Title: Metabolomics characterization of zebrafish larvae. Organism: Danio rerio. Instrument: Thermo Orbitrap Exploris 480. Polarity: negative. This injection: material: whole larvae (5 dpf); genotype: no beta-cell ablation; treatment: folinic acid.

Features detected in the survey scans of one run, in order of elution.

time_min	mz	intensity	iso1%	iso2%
6.24	180.981	6.2e4	-	-
6.25	85.030	4.6e5	-	-
6.25	373.078	4.6e5	18	-
6.25	387.053	4.5e5	-	-
6.25	217.083	4.1e5	-	-
6.25	111.009	3.9e5	-	-
6.25	179.056	3.8e5	-	-
6.25	305.045	3.7e5	-	-
6.25	96.020	3.7e5	-	-
6.25	95.025	3.3e5	-	-
6.25	165.005	3.2e5	-	-
6.25	178.026	2.5e5	-	-
6.25	481.247	2.1e5	67	-
6.25	199.073	2.0e5	-	-
6.25	300.193	1.9e5	-	-
6.25	134.036	1.6e5	-	-
6.25	544.128	1.5e5	54	-
6.25	163.025	1.5e5	-	-
6.25	391.139	1.5e5	-	-
6.25	588.143	1.4e5	-	-
6.25	340.224	1.4e5	-	-
6.25	225.088	1.3e5	-	-
6.25	317.231	1.3e5	-	-
6.25	318.062	1.3e5	-	-
6.25	189.040	1.2e5	-	-
6.25	171.041	1.2e5	-	-
6.25	414.236	1.2e5	-	-
6.25	302.212	1.1e5	-	-
6.25	259.013	1.1e5	-	-
6.25	242.078	1.0e5	-	-
6.25	446.097	1.0e5	-	-
6.25	265.120	9.7e4	-	-
6.25	119.026	9.1e4	-	-
6.25	121.046	8.2e4	-	-
6.25	166.013	8.0e4	-	-
6.25	162.023	8.0e4	-	-
6.25	157.026	7.8e4	-	-
6.25	306.040	7.8e4	-	-
6.25	169.014	7.6e4	-	-
6.25	255.089	7.5e4	-	-
6.25	138.020	7.4e4	-	-
6.25	236.060	7.3e4	-	-
6.25	158.939	7.2e4	-	-
6.25	223.082	7.2e4	-	-
6.25	135.042	7.1e4	-	-
6.25	304.138	7.0e4	-	-
6.25	393.136	6.8e4	-	-
6.25	116.026	6.7e4	-	-
6.25	194.997	6.2e4	-	-
6.25	174.947	6.1e4	-	-
6.25	259.083	6.0e4	-	-
6.25	144.030	6.0e4	-	-
6.25	457.247	5.4e4	-	-
6.26	117.019	4.2e5	-	-
6.26	76.040	3.7e5	-	-
6.26	343.123	3.5e5	-	-
6.26	199.038	3.5e5	-	-
6.26	180.053	2.6e5	-	-
6.26	297.090	2.3e5	-	-
6.26	247.112	2.1e5	-	-
6.26	167.061	1.9e5	-	-
6.26	221.093	1.9e5	-	-
6.26	180.082	1.5e5	-	-
6.26	762.944	1.3e5	71	-
6.26	192.051	1.3e5	-	-
6.26	342.120	8.2e4	-	-
6.26	74.025	7.2e4	-	-
6.26	162.893	6.9e4	-	-
6.26	418.137	6.7e4	-	-
6.26	389.056	6.1e4	-	-
6.26	395.114	5.9e4	-	-
6.26	180.067	5.4e4	-	-
6.27	244.015	4.3e5	-	-
6.27	250.058	2.4e5	-	-
6.27	279.135	1.7e5	-	-
6.27	317.126	1.6e5	-	-
6.27	326.054	1.1e5	-	-
6.27	474.236	9.8e4	-	-
6.27	350.109	9.1e4	-	-
6.27	775.952	7.9e4	-	-
6.27	286.177	7.8e4	-	-
6.27	330.203	7.5e4	-	-
6.27	112.999	6.3e4	-	-
6.27	234.124	6.0e4	-	-
6.27	245.971	5.8e4	-	-
6.29	251.104	1.5e5	-	-
6.29	394.103	7.3e4	-	-
6.29	261.124	6.2e4	-	-
6.30	215.140	1.8e5	-	-
6.30	195.061	1.4e5	-	-
6.30	316.188	7.3e4	-	-
6.31	720.897	4.5e5	81	-
6.31	227.961	1.7e5	-	-
6.31	134.049	1.6e5	-	-
6.31	385.246	1.4e5	-	-
6.31	292.130	1.1e5	-	-
6.31	320.062	8.9e4	-	-
6.31	734.913	7.5e4	102	-
6.31	227.168	6.2e4	-	-
6.32	242.034	4.2e5	-	-
